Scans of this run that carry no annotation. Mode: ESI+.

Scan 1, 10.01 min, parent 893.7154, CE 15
Product m/z,Abundance
853.561,999
893.724,943
851.422,937
854.552,919
888.316,907
886.678,838
864.436,818
811.346,782
862.844,752
336.277,741
867.660,669
839.140,660
796.708,654
891.976,648
84.082,624
870.727,535
863.550,520
884.979,508
129.103,500
726.747,500
508.097,470
786.398,467

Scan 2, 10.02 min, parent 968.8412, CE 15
Product m/z,Abundance
962.320,999
915.736,885
824.565,702
644.621,647
964.039,545
867.509,519
687.744,510
841.129,483
953.830,478
919.742,454
965.070,451
950.189,440
770.561,437
961.658,434
892.277,431
874.601,422
728.114,396
875.073,390
893.981,387
761.711,384
577.456,379
949.737,379

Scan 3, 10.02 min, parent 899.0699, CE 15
Product m/z,Abundance
733.006,999
814.815,798
890.447,728
869.901,641
778.578,631
883.169,616
460.224,602
871.069,589
865.061,587
872.584,581
848.940,446
828.185,443
852.047,420
120.080,397
888.153,394
826.041,378
859.231,376
890.635,376
871.708,370
881.716,368
789.672,355
896.363,352

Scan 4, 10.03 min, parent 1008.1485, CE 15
Product m/z,Abundance
909.602,999
869.251,769
886.790,730
983.996,727
138.834,697
992.964,648
891.046,599
865.581,551
772.724,540
987.374,532
868.164,531
783.297,530
982.706,477
953.322,457
928.433,445
927.953,427
953.073,422
909.566,420
51.052,414
942.075,413
911.828,408
851.314,397

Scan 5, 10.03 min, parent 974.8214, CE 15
Product m/z,Abundance
827.685,999
954.107,562
847.688,526
828.675,491
965.887,471
670.507,441
971.672,412
894.923,390
950.095,384
837.803,380
302.710,350
809.610,344
679.469,328
835.674,324
726.038,320
851.907,318
945.634,305
875.642,287
924.315,283
956.732,283
945.112,279
846.564,273

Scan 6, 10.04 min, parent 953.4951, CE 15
Product m/z,Abundance
951.085,999
694.600,803
922.905,712
913.041,602
899.862,555
932.853,478
953.503,478
936.394,410
873.199,390
937.537,385
948.481,359
916.272,352
842.743,347
935.114,345
832.159,311
862.142,305
858.458,304
717.426,302
939.623,297
914.731,288
783.352,284
854.570,284

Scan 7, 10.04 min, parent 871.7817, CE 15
Product m/z,Abundance
797.104,999
867.203,909
819.102,900
820.667,900
822.997,878
799.418,815
806.422,811
849.146,798
707.843,757
129.104,739
769.988,730
729.656,708
790.685,663
793.139,654
844.830,618
834.686,596
826.122,569
777.917,564
669.968,560
744.624,560
780.903,556
86.096,551

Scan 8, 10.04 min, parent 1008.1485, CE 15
Product m/z,Abundance
980.848,999
1003.451,907
927.187,670
927.960,483
770.207,460
906.750,455
901.544,440
916.338,395
983.117,333
816.427,327
969.289,314
904.877,309
906.500,305
996.907,303
791.718,296
850.828,290
997.068,288
880.149,282
1000.713,281
830.070,279
992.978,279
903.541,277

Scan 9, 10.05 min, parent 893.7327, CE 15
Product m/z,Abundance
868.597,999
788.284,880
885.854,858
870.871,788
889.680,763
796.816,665
891.969,652
882.770,643
515.056,616
866.933,584
891.643,568
86.097,535
834.442,524
891.996,516
834.019,508
891.583,489
887.074,486
811.659,456
810.239,442
717.432,407
819.971,405
891.523,391

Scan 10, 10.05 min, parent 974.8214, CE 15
Product m/z,Abundance
919.484,999
914.810,942
874.077,889
952.319,889
919.942,862
948.088,770
822.191,761
824.103,757
837.831,752
948.217,726
941.616,708
867.435,673
922.140,642
704.575,634
923.504,634
973.306,629
876.093,589
953.663,572
733.651,563
891.827,563
920.688,546
759.098,528

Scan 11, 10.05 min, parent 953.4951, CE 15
Product m/z,Abundance
948.283,999
949.818,981
894.242,859
908.139,812
751.986,774
693.504,751
941.973,748
819.100,719
860.272,695
892.669,672
953.500,661
854.798,660
932.691,628
925.611,581
923.637,558
949.682,549
951.597,543
824.488,523
919.020,508
904.683,500
799.313,470
893.701,461

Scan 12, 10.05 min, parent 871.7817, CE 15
Product m/z,Abundance
852.877,999
685.802,729
860.459,692
756.062,606
862.532,537
769.005,525
686.512,453
805.602,420
735.630,402
839.451,399
780.211,378
709.119,357
817.520,348
832.431,348
851.899,345
485.145,333
753.803,333
860.445,327
764.866,309
841.136,306
136.077,300
735.505,294

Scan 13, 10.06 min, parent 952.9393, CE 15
Product m/z,Abundance
913.132,999
943.015,952
854.385,860
819.140,792
891.398,780
910.192,685
880.801,664
821.709,580
834.164,579
950.382,545
800.641,534
865.913,532
843.856,514
947.718,508
939.594,506
894.047,471
745.290,467
947.219,453
872.625,444
108.126,442
895.723,439
219.256,423

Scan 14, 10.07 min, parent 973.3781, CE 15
Product m/z,Abundance
414.109,999
812.013,963
966.703,759
780.403,692
848.002,600
965.281,596
880.235,491
955.782,447
955.593,425
866.886,419
855.810,417
970.653,361
831.421,351
761.026,337
970.324,329
888.058,323
944.839,309
871.133,297
244.171,289
851.613,285
922.323,285
956.546,285

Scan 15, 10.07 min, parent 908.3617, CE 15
Product m/z,Abundance
906.316,999
818.852,632
897.779,434
710.918,383
785.829,377
792.493,369
86.098,354
811.310,351
853.698,322
894.228,266
650.156,262
879.403,243
906.339,241
774.830,237
844.161,237
904.100,233
885.340,214
867.070,208
794.427,195
866.252,195
893.766,189
818.241,188

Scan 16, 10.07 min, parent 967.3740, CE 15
Product m/z,Abundance
247.745,999
801.144,961
917.953,749
958.586,512
792.715,495
914.117,493
893.868,463
872.312,449
945.799,433
877.162,427
922.595,414
682.366,400
935.184,397
735.931,389
871.979,381
964.727,373
906.553,368
829.265,357
946.245,354
833.792,327
959.492,327
932.760,324

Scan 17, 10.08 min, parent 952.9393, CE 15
Product m/z,Abundance
871.671,999
853.312,792
892.494,691
949.138,677
347.795,657
930.745,576
845.127,566
949.158,566
951.229,540
943.732,447
805.858,423
932.846,423
949.003,419
898.719,411
931.992,409
942.152,405
923.741,381
945.613,375
823.090,357
763.926,352
907.486,336
934.493,318

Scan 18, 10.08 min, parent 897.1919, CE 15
Product m/z,Abundance
877.617,999
844.416,928
886.469,643
708.874,590
853.605,577
656.319,524
739.976,488
752.609,469
883.272,459
839.127,456
820.072,453
885.311,438
848.844,427
774.859,385
833.735,345
864.936,340
768.722,335
825.439,335
829.084,335
120.079,330
804.678,316
327.176,306

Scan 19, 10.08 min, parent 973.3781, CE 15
Product m/z,Abundance
969.827,999
876.867,903
971.743,835
762.046,715
920.319,708
970.065,680
907.203,656
749.584,653
848.637,634
843.325,566
825.941,507
811.297,473
787.726,461
844.414,449
893.664,446
911.671,446
779.805,436
651.864,418
883.073,411
914.444,408
957.742,405
896.297,402

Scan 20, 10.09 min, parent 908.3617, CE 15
Product m/z,Abundance
781.524,999
655.772,967
817.597,830
805.510,821
883.017,730
792.370,693
867.725,661
669.634,657
836.827,648
835.364,620
837.833,602
864.015,593
900.983,584
739.542,579
902.754,570
766.031,552
659.033,545
760.399,543
779.192,520
894.476,502
801.522,479
673.125,474

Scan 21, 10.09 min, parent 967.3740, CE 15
Product m/z,Abundance
826.310,999
947.889,918
851.249,869
903.464,824
901.624,819
834.177,810
952.183,810
939.741,805
936.588,774
965.759,720
928.765,698
927.257,693
915.518,689
873.014,662
773.997,572
886.478,562
754.408,549
785.852,549
859.663,531
764.371,526
876.629,508
958.281,500

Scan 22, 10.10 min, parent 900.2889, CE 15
Product m/z,Abundance
865.959,999
885.051,971
858.201,963
895.087,612
826.433,553
142.995,533
793.780,530
382.846,523
875.978,519
898.228,503
848.498,454
259.322,449
840.793,448
98.111,428
887.305,418
52.894,405
798.932,394
114.921,393
888.019,379
895.049,359
130.116,357
757.535,344

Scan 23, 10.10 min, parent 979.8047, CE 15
Product m/z,Abundance
938.696,999
919.331,527
955.516,474
949.506,470
870.541,410
932.540,390
903.025,388
845.597,379
947.164,379
965.373,366
776.599,331
866.079,324
819.660,322
913.801,289
963.215,284
933.180,271
810.169,262
970.795,260
943.107,256
944.199,251
862.382,249
975.450,249

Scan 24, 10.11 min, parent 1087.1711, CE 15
Product m/z,Abundance
1085.265,999
866.460,961
871.780,885
121.005,801
1019.898,798
756.463,771
1004.019,714
819.904,710
872.487,687
1076.817,616
1070.302,608
868.908,604
819.010,600
993.755,574
752.831,562
1078.573,547
1066.072,543
1073.815,539
985.764,528
904.025,513
1025.750,513
1067.337,505

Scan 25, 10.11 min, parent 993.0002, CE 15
Product m/z,Abundance
989.545,999
214.132,651
787.852,610
986.639,559
938.515,533
740.790,525
752.780,497
870.824,417
864.964,376
929.146,361
822.620,299
881.712,291
990.478,286
367.139,276
748.031,276
983.515,273
969.503,271
378.718,270
744.823,268
968.301,244
843.667,230
963.521,227

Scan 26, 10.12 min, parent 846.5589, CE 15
Product m/z,Abundance
807.425,999
755.375,893
779.017,842
776.223,821
784.729,741
817.870,690
775.428,673
86.098,671
531.568,656
839.719,643
832.435,622
821.920,597
753.200,576
588.291,457
607.549,444
738.786,440
762.041,440
661.839,423
821.409,402
746.112,390
751.635,381
786.217,377

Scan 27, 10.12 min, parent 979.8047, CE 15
Product m/z,Abundance
972.081,999
276.986,773
918.669,484
837.351,443
941.652,421
839.665,387
337.952,368
954.917,254
850.428,232
836.960,208
921.229,207
817.095,197
873.258,197
952.596,190
938.774,186
862.426,185
859.327,182
799.548,178
86.095,178
775.396,176
875.307,170
881.649,170

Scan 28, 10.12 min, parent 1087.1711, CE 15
Product m/z,Abundance
762.548,999
1033.120,837
776.429,741
1044.355,679
1031.343,579
1014.380,569
1070.270,461
1033.734,436
1062.132,433
804.418,426
923.641,426
673.041,414
919.993,398
1047.239,395
801.826,389
1062.943,383
971.818,379
1055.971,374
973.150,358
816.745,351
957.185,351
1062.095,348

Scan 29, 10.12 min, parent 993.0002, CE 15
Product m/z,Abundance
649.044,999
959.292,677
909.382,662
919.154,632
986.513,557
887.879,426
889.785,413
966.019,396
837.209,390
931.271,378
904.383,362
892.692,357
991.195,329
918.682,326
933.400,326
951.988,326
858.099,321
940.812,308
947.099,300
754.809,293
887.094,285
957.283,285

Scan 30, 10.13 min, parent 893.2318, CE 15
Product m/z,Abundance
827.108,999
814.942,873
818.570,839
882.061,670
762.698,625
856.138,612
841.450,582
62.977,575
744.033,526
856.650,499
794.573,494
141.068,489
848.524,475
872.509,468
233.774,447
871.737,423
859.167,409
57.921,375
811.907,373
332.836,370
890.567,368
806.002,351

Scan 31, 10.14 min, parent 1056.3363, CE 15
Product m/z,Abundance
139.179,999
1050.281,861
131.002,595
808.021,528
819.190,517
1013.648,478
887.736,466
1026.429,466
887.322,420
343.403,351
889.022,349
955.110,347
830.016,340
897.619,296
758.772,294
897.396,294
920.018,287
1054.479,280
905.043,278
921.316,273
758.708,269
815.447,269

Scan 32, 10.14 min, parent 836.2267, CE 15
Product m/z,Abundance
781.264,999
826.041,797
624.686,564
827.131,561
622.503,540
735.902,540
811.466,500
741.292,496
711.901,463
333.700,462
791.505,459
722.288,452
826.460,445
802.829,428
703.366,424
768.589,424
597.056,410
184.863,407
800.351,400
585.758,380
688.979,376
617.361,373

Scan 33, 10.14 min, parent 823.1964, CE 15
Product m/z,Abundance
808.686,999
763.412,871
227.826,851
368.992,600
786.978,550
642.343,528
720.996,506
816.028,506
780.000,449
700.005,421
797.538,408
120.080,374
727.572,371
808.063,371
701.381,368
774.967,361
666.874,336
575.526,330
806.576,314
813.430,311
581.982,305
755.792,305

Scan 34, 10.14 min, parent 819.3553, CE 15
Product m/z,Abundance
238.065,999
753.721,959
790.543,657
756.858,578
239.088,535
808.972,519
795.063,503
762.565,425
662.098,421
798.799,401
741.995,378
604.305,362
548.691,358
187.142,354
718.174,342
482.374,326
589.790,315
602.340,307
711.691,303
237.171,299
424.811,279
515.686,263

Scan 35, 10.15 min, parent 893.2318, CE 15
Product m/z,Abundance
789.530,999
631.416,887
830.041,887
865.026,869
888.344,845
853.624,766
787.855,719
824.557,691
888.936,672
890.956,607
72.081,574
734.643,542
793.158,537
830.772,532
753.069,523
751.034,504
765.043,504
887.975,504
803.130,495
808.940,481
795.408,476
129.102,462

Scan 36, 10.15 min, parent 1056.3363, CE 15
Product m/z,Abundance
856.549,999
777.954,519
904.249,435
1040.277,393
1026.939,365
911.469,357
1054.727,350
913.350,347
1035.266,340
986.906,317
650.568,310
707.695,307
944.283,307
944.329,307
965.937,297
936.844,294
905.950,292
957.636,264
641.506,259
656.353,257
719.598,254
711.998,252

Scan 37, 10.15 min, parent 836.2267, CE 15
Product m/z,Abundance
832.451,999
825.932,858
653.543,688
814.717,534
539.016,518
751.974,501
86.097,498
698.059,498
805.169,493
120.079,469
807.263,409
825.759,409
679.132,400
741.049,392
749.772,388
635.584,384
808.932,384
694.062,376
110.070,375
428.248,372
488.378,372
832.426,364

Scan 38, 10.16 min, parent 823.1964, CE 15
Product m/z,Abundance
821.386,999
816.416,940
738.888,877
129.103,824
702.382,808
86.097,712
648.977,685
816.695,648
366.689,638
693.001,622
821.663,611
789.998,600
647.787,547
729.389,547
740.041,542
735.952,521
84.080,505
563.312,494
684.780,457
662.874,452
143.121,446
72.080,441

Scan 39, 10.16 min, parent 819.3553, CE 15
Product m/z,Abundance
698.868,999
744.156,999
781.254,965
717.056,908
757.818,839
70.067,805
677.875,788
704.362,754
129.104,714
667.119,605
721.286,605
815.734,537
668.369,525
579.581,502
746.028,485
136.078,468
762.952,440
772.691,440
520.227,428
240.153,422
697.446,417
344.206,405

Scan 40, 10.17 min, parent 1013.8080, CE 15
Product m/z,Abundance
988.187,999
875.446,965
921.467,919
188.243,917
988.479,881
976.483,810
915.380,799
933.642,799
847.026,746
1001.969,741
938.235,709
982.648,669
903.429,663
948.404,661
941.720,658
868.560,657
970.935,628
993.431,580
956.981,561
1005.499,555
903.029,514
994.809,506

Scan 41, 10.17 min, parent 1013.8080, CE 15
Product m/z,Abundance
861.536,999
1013.810,753
941.451,666
927.214,603
857.804,521
995.239,513
239.126,505
691.612,497
840.518,450
1010.986,448
853.874,380
873.611,380
1009.231,371
516.826,352
915.200,352
1007.156,349
998.266,347
1009.198,347
713.550,341
1011.944,330
997.769,328
903.912,325

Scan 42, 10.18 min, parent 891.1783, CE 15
Product m/z,Abundance
883.367,999
129.110,696
54.934,645
749.603,645
815.757,619
872.316,583
810.712,579
183.080,510
861.693,506
878.350,494
354.420,444
831.692,438
870.991,437
836.657,433
854.915,425
880.654,410
840.967,381
108.922,344
882.760,344
274.785,339
112.948,334
833.234,329

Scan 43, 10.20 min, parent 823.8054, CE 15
Product m/z,Abundance
743.666,999
728.274,950
120.080,929
705.110,900
136.076,897
458.513,781
519.787,781
766.042,772
86.097,712
541.500,712
63.944,702
572.927,692
295.168,682
84.081,643
198.087,633
684.887,623
335.139,613
783.953,603
341.215,594
812.105,594
343.217,583
557.980,583

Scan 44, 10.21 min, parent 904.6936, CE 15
Product m/z,Abundance
110.072,999
402.902,852
557.946,735
578.281,694
136.074,681
544.976,658
885.896,646
726.883,599
496.919,588
870.816,582
806.064,570
867.455,529
803.416,523
844.111,523
655.377,511
834.126,500
129.102,447
807.989,423
554.336,405
808.136,400
72.103,394
786.026,394

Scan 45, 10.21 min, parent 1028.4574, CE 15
Product m/z,Abundance
907.904,999
980.690,861
905.855,846
921.311,802
960.989,694
1024.381,645
719.389,610
415.264,580
989.962,532
747.411,502
997.961,497
938.040,492
897.652,487
753.731,463
790.944,453
287.168,448
757.708,428
793.432,428
669.363,409
689.386,399
1016.094,389
84.082,384

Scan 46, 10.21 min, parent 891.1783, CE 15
Product m/z,Abundance
876.334,999
764.554,578
849.747,504
872.327,419
717.925,397
783.736,347
889.467,340
120.083,332
528.757,309
772.362,297
727.681,295
234.125,293
874.785,293
837.048,288
692.656,276
881.134,269
813.395,262
843.984,247
129.102,240
853.687,228
882.449,226
587.285,221

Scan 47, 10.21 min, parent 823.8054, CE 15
Product m/z,Abundance
589.150,999
688.688,949
790.400,799
691.383,714
752.960,614
129.102,599
120.080,587
601.683,571
86.099,551
818.783,542
288.128,507
688.426,492
813.962,492
720.408,478
187.142,471
655.953,464
658.711,464
702.406,464
726.906,464
768.999,464
181.096,457
476.193,457

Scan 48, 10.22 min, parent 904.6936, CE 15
Product m/z,Abundance
897.990,999
822.201,985
238.130,958
86.097,908
714.555,841
748.801,800
880.171,787
669.047,732
694.988,719
226.119,712
645.344,650
876.457,637
862.262,595
875.730,595
893.851,581
882.392,575
235.106,547
72.081,540
379.711,534
459.225,534
699.087,527
699.620,520

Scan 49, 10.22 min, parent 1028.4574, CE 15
Product m/z,Abundance
808.944,999
835.883,899
120.080,741
110.070,739
913.245,735
961.844,647
982.838,597
753.143,572
672.582,559
505.929,547
966.021,534
760.846,528
196.152,521
935.609,521
752.907,509
846.204,509
897.644,509
806.027,496
848.899,484
976.873,484
885.420,459
826.370,452

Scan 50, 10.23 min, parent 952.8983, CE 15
Product m/z,Abundance
950.148,999
265.024,968
920.078,946
887.246,932
945.876,889
845.502,839
921.118,810
951.117,753
808.407,750
944.010,739
896.937,678
836.755,657
86.097,603
809.429,585
865.234,582
946.554,539
796.435,528
737.427,525
844.187,525
832.612,507
845.134,489
932.923,478

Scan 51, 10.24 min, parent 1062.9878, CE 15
Product m/z,Abundance
882.311,999
1060.849,778
1033.436,740
916.409,665
876.901,616
1057.078,616
318.279,593
891.304,575
804.130,567
675.385,440
1029.006,440
1030.014,436
353.410,376
854.846,372
916.060,368
1004.538,357
766.882,342
883.474,342
978.287,338
915.993,330
514.945,327
990.326,323

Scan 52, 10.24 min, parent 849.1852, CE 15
Product m/z,Abundance
129.908,999
805.976,872
530.572,546
736.454,510
844.081,399
828.682,344
813.330,334
656.562,331
788.152,331
733.012,326
806.932,313
764.383,310
777.064,292
120.081,290
530.914,280
813.071,254
405.231,251
771.228,251
84.083,241
576.332,238
470.231,235
710.862,233

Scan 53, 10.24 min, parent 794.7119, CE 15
Product m/z,Abundance
792.737,999
84.081,739
785.648,642
84.046,613
765.774,565
87.057,550
86.095,521
754.197,497
706.567,478
782.401,454
621.535,425
415.114,420
516.305,410
791.706,400
544.059,396
780.392,381
765.719,376
93.046,367
373.228,367
734.042,367
582.306,362
774.466,352

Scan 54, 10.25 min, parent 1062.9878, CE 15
Product m/z,Abundance
956.505,999
949.515,945
547.258,750
700.949,707
885.909,692
120.080,644
955.684,580
991.303,556
843.244,546
728.425,507
572.644,468
932.997,448
302.186,429
919.880,424
625.688,414
721.014,404
761.735,404
1044.095,395
1057.389,390
1036.411,385
534.666,375
702.843,375

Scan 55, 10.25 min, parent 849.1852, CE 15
Product m/z,Abundance
833.174,999
764.799,752
754.805,729
693.380,684
657.527,673
846.793,640
798.756,634
841.423,634
600.287,600
742.365,584
765.379,556
823.440,510
827.892,488
669.538,466
803.929,466
832.885,460
422.912,438
115.087,432
120.079,420
386.205,409
761.757,399
791.797,399

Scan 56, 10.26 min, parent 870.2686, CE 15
Product m/z,Abundance
819.611,999
810.306,832
857.658,738
807.222,710
758.557,643
858.568,598
766.215,547
796.239,528
812.643,451
813.685,432
852.341,404
811.003,389
854.902,359
218.849,358
824.136,343
843.572,338
375.102,330
124.070,317
136.841,308
226.017,306
841.283,305
836.161,287

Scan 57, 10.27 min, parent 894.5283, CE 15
Product m/z,Abundance
892.916,999
802.009,794
885.997,607
744.304,601
845.181,476
772.628,471
855.752,469
288.834,454
600.638,444
791.175,437
893.028,434
878.163,402
879.915,395
891.477,377
110.071,370
812.946,348
773.705,330
120.083,326
880.792,323
173.128,301
844.523,296
808.571,294

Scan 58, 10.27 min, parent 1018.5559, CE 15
Product m/z,Abundance
265.795,999
505.231,438
942.088,382
988.504,285
752.766,278
879.397,265
1014.672,252
929.497,239
872.560,201
1004.023,186
904.442,181
816.987,170
980.016,163
785.884,160
912.600,158
956.276,155
992.060,154
799.190,151
993.936,137
995.490,134
1003.813,133
900.677,131

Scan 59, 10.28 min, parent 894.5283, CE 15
Product m/z,Abundance
760.810,999
84.045,929
420.683,853
735.271,810
764.225,793
509.623,777
776.510,751
827.186,718
866.178,637
610.155,615
692.969,578
854.623,567
810.437,540
807.617,524
728.681,507
519.269,502
876.159,491
153.101,475
862.100,464
520.829,453
814.984,443
837.577,437

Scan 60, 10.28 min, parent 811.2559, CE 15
Product m/z,Abundance
727.549,999
666.026,767
681.997,753
727.395,625
749.868,511
786.869,469
290.832,464
248.117,459
694.935,459
767.854,440
699.336,436
252.138,431
640.365,431
562.950,421
385.202,369
649.365,360
807.074,336
376.393,331
688.095,327
148.919,312
263.121,289
701.849,284

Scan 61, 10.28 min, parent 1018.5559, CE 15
Product m/z,Abundance
1003.151,999
916.662,743
751.482,675
891.181,583
974.546,578
826.758,549
899.275,538
745.320,515
928.951,509
885.462,498
1009.998,478
969.108,461
914.153,444
915.769,438
857.057,404
878.033,393
1003.305,373
946.915,370
1014.225,364
1012.583,361
966.161,347
772.775,333

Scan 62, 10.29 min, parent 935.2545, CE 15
Product m/z,Abundance
923.067,999
796.895,987
890.867,902
881.072,870
823.308,820
854.226,736
761.755,730
886.237,704
912.317,669
919.766,633
772.704,621
786.396,584
895.746,518
877.525,511
201.210,502
888.110,476
898.998,405
924.510,392
891.402,383
901.243,380
928.856,371
854.262,328

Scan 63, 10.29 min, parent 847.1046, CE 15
Product m/z,Abundance
841.738,999
785.847,983
768.248,977
811.103,944
807.036,900
668.172,839
842.074,767
786.224,679
120.081,673
798.898,673
808.937,673
767.728,651
688.220,624
837.147,585
725.876,568
396.148,547
775.921,547
833.074,524
843.397,524
648.558,513
830.829,508
136.078,502

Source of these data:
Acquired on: Waters SYNAPT G2-S
